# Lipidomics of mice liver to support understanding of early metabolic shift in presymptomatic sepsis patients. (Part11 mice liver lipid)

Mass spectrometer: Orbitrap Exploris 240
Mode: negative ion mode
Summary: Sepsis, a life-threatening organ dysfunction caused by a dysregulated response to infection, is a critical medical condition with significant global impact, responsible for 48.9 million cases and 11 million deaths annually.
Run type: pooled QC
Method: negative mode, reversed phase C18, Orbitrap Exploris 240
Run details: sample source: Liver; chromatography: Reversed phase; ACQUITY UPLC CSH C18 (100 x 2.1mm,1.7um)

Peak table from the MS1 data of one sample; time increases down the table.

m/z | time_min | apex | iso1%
775.105 | 2.91 | 1.1e6 | 61
359.084 | 2.91 | 7.3e5 | -
684.155 | 2.91 | 7.1e5 | -
855.009 | 2.91 | 6.2e5 | 65
315.057 | 2.91 | 5.9e5 | -
847.978 | 2.91 | 5.5e5 | 58
227.492 | 2.91 | 3.8e5 | -
795.107 | 2.91 | 3.5e5 | -
462.116 | 2.91 | 3.5e5 | -
769.993 | 2.91 | 3.1e5 | -
227.496 | 2.91 | 3.0e5 | -
689.138 | 2.91 | 2.9e5 | -
699.049 | 2.92 | 1.4e6 | 56
1311.201 | 2.92 | 1.2e6 | 83
753.043 | 2.92 | 5.7e5 | 46
672.149 | 2.92 | 3.9e5 | -
434.872 | 2.92 | 3.4e5 | -
844.981 | 2.92 | 3.3e5 | -
1308.202 | 2.93 | 1.2e6 | -
858.008 | 2.93 | 7.3e5 | 82
1295.275 | 2.93 | 5.4e5 | -
650.126 | 2.93 | 4.9e5 | -
285.065 | 2.93 | 3.8e5 | -
741.135 | 2.93 | 3.8e5 | -
440.888 | 2.93 | 3.0e5 | -
456.861 | 2.93 | 2.5e5 | -
698.128 | 2.95 | 4.7e5 | -
745.117 | 2.96 | 1.3e6 | 67
257.768 | 2.96 | 2.6e5 | -
742.053 | 2.96 | 2.2e5 | -
673.150 | 2.96 | 1.7e5 | -
738.014 | 2.97 | 9.0e5 | -
748.043 | 2.97 | 6.2e5 | -
656.069 | 2.97 | 3.6e5 | 62
759.020 | 2.97 | 2.3e5 | -
743.136 | 2.97 | 1.5e5 | -
796.027 | 2.98 | 3.7e5 | 34
991.420 | 2.98 | 2.9e5 | 75
861.089 | 2.98 | 1.5e5 | -
935.357 | 3.00 | 5.9e5 | 89
